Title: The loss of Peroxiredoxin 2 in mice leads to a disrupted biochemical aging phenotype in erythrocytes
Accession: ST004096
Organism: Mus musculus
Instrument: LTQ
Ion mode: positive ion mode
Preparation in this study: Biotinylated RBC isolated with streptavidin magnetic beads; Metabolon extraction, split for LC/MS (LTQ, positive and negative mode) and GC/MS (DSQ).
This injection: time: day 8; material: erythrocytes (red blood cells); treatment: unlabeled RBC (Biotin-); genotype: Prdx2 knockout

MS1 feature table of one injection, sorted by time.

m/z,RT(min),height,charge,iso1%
261.1,6.32,1.9e4,-,-
265.0,6.32,1.4e4,-,-
383.1,6.32,1.2e4,-,-
171.2,6.33,5.4e4,-,-
233.1,6.33,3.1e4,-,-
230.1,6.33,2.9e4,-,-
283.0,6.33,2.3e4,-,-
321.7,6.33,2.2e4,-,-
339.1,6.33,2.0e4,-,-
292.2,6.33,1.9e4,-,-
265.8,6.33,1.9e4,-,-
116.2,6.33,1.9e4,-,-
348.0,6.33,1.1e4,-,-
317.3,6.33,2.8e4,-,-
361.2,6.33,1.4e4,-,-
804.2,6.33,1.1e4,-,-
147.1,6.35,3.8e4,-,-
216.1,6.35,2.8e4,-,-
228.1,6.35,2.6e4,-,-
340.1,6.35,1.8e4,-,-
282.0,6.35,1.7e4,-,-
209.1,6.36,5.1e4,-,-
308.0,6.36,2.5e4,-,-
262.0,6.36,2.4e4,-,-
254.0,6.36,2.2e4,-,-
318.9,6.36,2.0e4,-,-
146.1,6.36,1.9e4,-,-
274.1,6.36,1.8e4,-,-
142.2,6.36,1.4e4,-,-
322.3,6.36,1.1e4,-,-
368.0,6.36,1.1e4,-,-
188.0,6.36,3.4e4,-,-
309.9,6.36,2.7e4,-,-
323.2,6.36,2.5e4,-,-
300.0,6.36,2.5e4,-,-
288.0,6.36,2.4e4,-,-
190.1,6.36,2.3e4,-,-
314.0,6.36,2.2e4,-,-
407.3,6.36,1.8e4,-,-
326.4,6.36,1.8e4,-,-
144.2,6.36,1.7e4,-,-
238.1,6.36,1.7e4,-,-
248.0,6.36,1.6e4,-,-
410.6,6.37,4.6e4,-,-
220.0,6.37,3.5e4,-,-
162.1,6.37,3.1e4,-,-
225.1,6.37,3.1e4,-,-
251.1,6.37,3.1e4,-,-
295.9,6.37,2.8e4,-,-
316.1,6.37,2.4e4,-,-
258.1,6.37,1.9e4,-,-
118.2,6.37,1.9e4,-,-
334.8,6.37,1.2e4,-,-
327.2,6.37,1.1e4,-,-
526.1,6.38,2.8e4,-,-
138.2,6.38,2.4e4,-,-
315.1,6.38,1.9e4,-,-
128.2,6.38,2.1e4,-,-
243.1,6.38,2.1e4,-,-
606.8,6.38,1.1e4,-,-
170.1,6.39,4.9e4,-,-
193.1,6.39,4.3e4,-,-
308.9,6.39,3.6e4,-,-
253.1,6.39,1.9e4,-,-
311.1,6.39,1.4e4,-,-
293.8,6.39,1.4e4,-,-
332.0,6.39,1.4e4,-,-
804.5,6.39,1.2e4,-,-
263.0,6.39,1.2e4,-,-
127.2,6.40,4.7e4,-,-
298.0,6.40,3.6e4,-,-
299.0,6.40,3.0e4,-,-
287.0,6.40,2.6e4,-,-
158.2,6.40,2.4e4,-,-
482.8,6.40,1.7e4,-,-
344.9,6.40,1.1e4,-,-
184.1,6.40,6.8e4,-,-
136.1,6.40,6.5e4,-,-
210.9,6.40,4.5e4,-,-
183.0,6.40,4.4e4,-,-
338.9,6.40,1.5e4,-,-
100.2,6.41,3.4e4,-,-
468.8,6.41,1.7e4,-,-
314.9,6.41,1.3e4,-,-
123.3,6.42,2.2e4,-,-
370.3,6.44,1.4e4,-,-
339.2,6.44,1.3e4,-,-
317.0,6.44,1.3e4,-,-
340.4,6.44,1.2e4,-,-
123.1,6.46,2.4e4,-,-
394.4,6.46,6.5e4,-,-
390.4,6.46,1.4e4,-,-
259.8,6.47,4.8e4,-,-
496.8,6.47,1.1e4,-,-
383.8,6.47,1.1e4,-,-
140.2,6.48,2.2e4,-,-
236.0,6.48,1.8e4,-,-
306.2,6.48,1.1e4,-,-
336.2,6.48,2.7e4,-,-
408.7,6.48,1.2e4,-,-
134.2,6.49,3.2e4,-,-
339.1,6.49,1.5e4,-,-
250.0,6.50,1.7e4,-,-
259.3,6.51,3.5e4,-,-
410.0,6.52,2.3e4,-,-
329.4,6.52,2.0e4,-,-
126.2,6.53,1.7e4,-,-
336.1,6.57,1.5e4,-,-
394.4,6.58,5.1e4,-,-
409.8,6.60,1.2e4,-,-
209.2,6.64,3.4e4,-,-
411.4,6.67,1.8e4,-,-
411.8,6.70,1.7e4,-,-
411.1,6.74,1.4e4,-,-
410.7,6.78,1.1e4,-,-
336.7,6.85,2.2e4,-,-
394.4,6.91,3.6e4,-,-
411.1,6.92,1.2e4,-,-
410.5,6.96,1.1e4,-,-
411.3,7.02,1.3e4,-,-
106.2,7.06,1.2e4,-,-
148.1,7.13,5.8e4,-,-
337.2,7.13,1.2e4,-,-
295.8,7.13,1.1e4,-,-
411.6,7.18,1.5e4,-,-
411.0,7.20,1.4e4,-,-
233.4,7.21,1.3e4,-,-
127.2,7.25,7.3e4,-,-
129.1,7.25,7.1e4,-,-
147.1,7.25,6.5e4,-,-
131.1,7.25,6.0e4,-,-
130.2,7.25,5.4e4,-,-
145.1,7.25,5.2e4,-,-
104.2,7.25,4.9e4,-,-
115.1,7.25,4.8e4,-,-
103.1,7.25,4.0e4,-,-
128.2,7.25,4.0e4,-,-
113.1,7.25,3.4e4,-,-
132.2,7.25,3.3e4,-,-
144.2,7.25,3.2e4,-,-
146.1,7.25,3.1e4,-,-
141.1,7.25,3.0e4,-,-
116.2,7.25,3.0e4,-,-
336.8,7.25,2.7e4,1,23
126.1,7.25,2.5e4,-,-
125.2,7.25,2.3e4,-,-
206.1,7.25,2.2e4,-,-
140.2,7.25,2.0e4,-,-
142.2,7.25,1.8e4,-,-
295.4,7.25,1.8e4,-,-
156.1,7.25,1.8e4,-,-
106.2,7.25,1.7e4,-,-
112.2,7.25,1.3e4,-,-
111.2,7.25,1.1e4,-,-
106.1,7.29,2.2e4,-,-
278.4,7.31,3.1e4,-,-
280.0,7.31,2.8e4,-,-
296.0,7.31,1.1e4,-,-
394.4,7.32,4.0e4,-,-
411.4,7.35,1.2e4,-,-
